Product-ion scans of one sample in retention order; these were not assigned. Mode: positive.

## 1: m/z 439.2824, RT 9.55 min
major (25-100%): [183.0423 313.2746 314.2805 421.2694]
minor (0-25%): [85.1048 89.0610 95.0908 98.9831 109.1000 127.0152 148.9552 155.0124 156.0116 163.0205 178.1762 183.0184 201.0507 219.2693 239.1470 239.2375 241.2104 243.1177 244.2626 313.1089 313.2237 315.2765 338.2123 351.1603 354.3470 361.2086 373.7279 398.7516 421.2021 422.2736 428.7356 437.2141]

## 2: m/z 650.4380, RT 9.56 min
major (25-100%): [184.0752 650.4358]
minor (0-25%): [125.0014 184.0151 185.0791 201.8558 303.0150 327.0956 394.2258 448.7342 465.2807 474.1253 601.3641 601.9160 638.8707]

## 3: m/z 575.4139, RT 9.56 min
major (25-100%): [575.4113]
minor (0-25%): [104.0891 167.0294 168.9528 184.0737 185.0806 187.0331 213.0337 218.1203 222.1175 239.2402 258.1078 266.9217 292.0958 299.1231 313.2066 320.1994 327.2880 331.2112 337.2037 343.1965 376.2817 385.2455 386.2688 393.3297 398.2594 398.7631 409.7766 431.2059 465.2449 478.3503 479.3247 504.3504 535.2728 572.3315 573.3638]

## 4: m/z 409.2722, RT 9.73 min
major (25-100%): [113.0004 169.0273]
minor (0-25%): [81.0724 83.0880 85.0661 97.0995 99.1198 109.1086 111.1149 125.0022 131.0881 139.1511 149.0106 165.1660 170.0263 221.2280 222.2243 261.2498 297.2737 301.6725 315.2857 335.1867 337.2090 339.1689 361.2141 367.2112 402.1060 409.2745]

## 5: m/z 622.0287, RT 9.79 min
major (25-100%): [622.0262]
minor (0-25%): [155.0164 158.9651 184.0815 217.0322 220.0258 228.9751 229.1414 239.2210 247.9386 270.9233 285.9507 290.9288 298.3567 318.1827 322.2684 331.9536 333.1527 341.1066 351.9662 361.2139 414.4825 425.9138 477.9930 478.3291 507.7576 540.0106 541.0135 558.0155 573.5653 589.3409 599.6959 613.5378 619.3208 619.3647 619.4017]

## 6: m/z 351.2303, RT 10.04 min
major (25-100%): [351.2298]
minor (0-25%): [77.0083 100.9941 105.0393 113.0556 119.0201 121.1017 123.1157 131.0035 180.0979 184.0737 193.0442 197.1285 197.8730 207.1438 223.0723 233.0935 241.1526 249.1474 264.2732 280.1634 283.0700 289.1128 311.3270 313.2068 314.2068 315.2138 315.2860 329.2508 329.3677 331.2177 332.2237 332.8451 334.2166 337.1647 349.2314]

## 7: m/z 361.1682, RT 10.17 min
major (25-100%): [169.0186 203.0198 361.1638]
minor (0-25%): [127.1491 139.0107 140.9793 153.0250 154.9948 159.0091 167.0012 170.9973 176.9967 179.0369 181.0172 184.0685 189.0080 193.0313 194.9983 197.0103 201.0093 207.0391 221.0917 229.0025 229.0379 244.0628 253.0509 265.0508 267.0508 293.0993 309.1289 334.3035 337.1087 337.2083 342.2394 359.1648 359.2452]

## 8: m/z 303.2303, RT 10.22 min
major (25-100%): [303.2289]
minor (0-25%): [96.0918 107.0675 129.0432 135.1152 145.1004 161.0811 161.0969 161.1355 167.8419 177.1254 189.1248 225.2270 231.1766 235.1742 240.2700 260.2112 287.2352 300.3607 301.2575 301.2782]

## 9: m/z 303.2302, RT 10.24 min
major (25-100%): [303.2300]
minor (0-25%): [82.0621 86.0960 111.1179 113.0665 127.1530 131.0152 131.0831 136.1196 173.0462 193.1194 207.1792 240.2647 240.9128 246.9469 287.2363 301.2828]

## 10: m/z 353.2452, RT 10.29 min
major (25-100%): [184.0748 264.2681 353.2433]
minor (0-25%): [82.0664 86.0968 87.0805 95.0891 109.1051 119.0859 125.0049 125.1330 151.1032 176.1556 185.0758 217.8557 219.0836 221.1542 222.2274 239.0892 239.2416 251.2755 253.2859 256.2669 257.2600 261.2171 265.2687 276.0936 313.2916 315.3523 331.3048 332.3034 343.2872 343.7883 343.8223 344.2890 351.2764]

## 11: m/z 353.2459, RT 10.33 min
major (25-100%): [184.0748 264.2683 353.2455]
minor (0-25%): [86.0971 104.1093 125.0033 185.0781 256.2624 265.2734 331.3014 343.2897 343.7908]

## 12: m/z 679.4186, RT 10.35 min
major (25-100%): [679.4191]
minor (0-25%): [180.9593 184.0750 213.1664 219.1755 268.1283 321.2344 323.1798 324.1003 324.1824 337.1937 340.2174 348.2029 350.3030 353.2533 371.2719 371.7651 380.2670 398.2170 398.7621 401.2267 457.7298 478.3226 485.6955 495.4091 530.3000 536.3966 536.8947 547.3127 604.3846 659.0297 659.4369 663.4401 675.9186 676.4692 677.4059]

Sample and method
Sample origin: Mus musculus
MS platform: Bruker impact HD (Q-TOF)
Study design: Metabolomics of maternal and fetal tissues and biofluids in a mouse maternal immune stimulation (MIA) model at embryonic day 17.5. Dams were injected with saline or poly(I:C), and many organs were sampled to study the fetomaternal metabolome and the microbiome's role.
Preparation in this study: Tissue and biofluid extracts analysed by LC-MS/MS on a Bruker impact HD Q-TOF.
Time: embryonic day 17.5
Material: colon
Treatment: poly(I:C) (maternal immune stimulation)
Title: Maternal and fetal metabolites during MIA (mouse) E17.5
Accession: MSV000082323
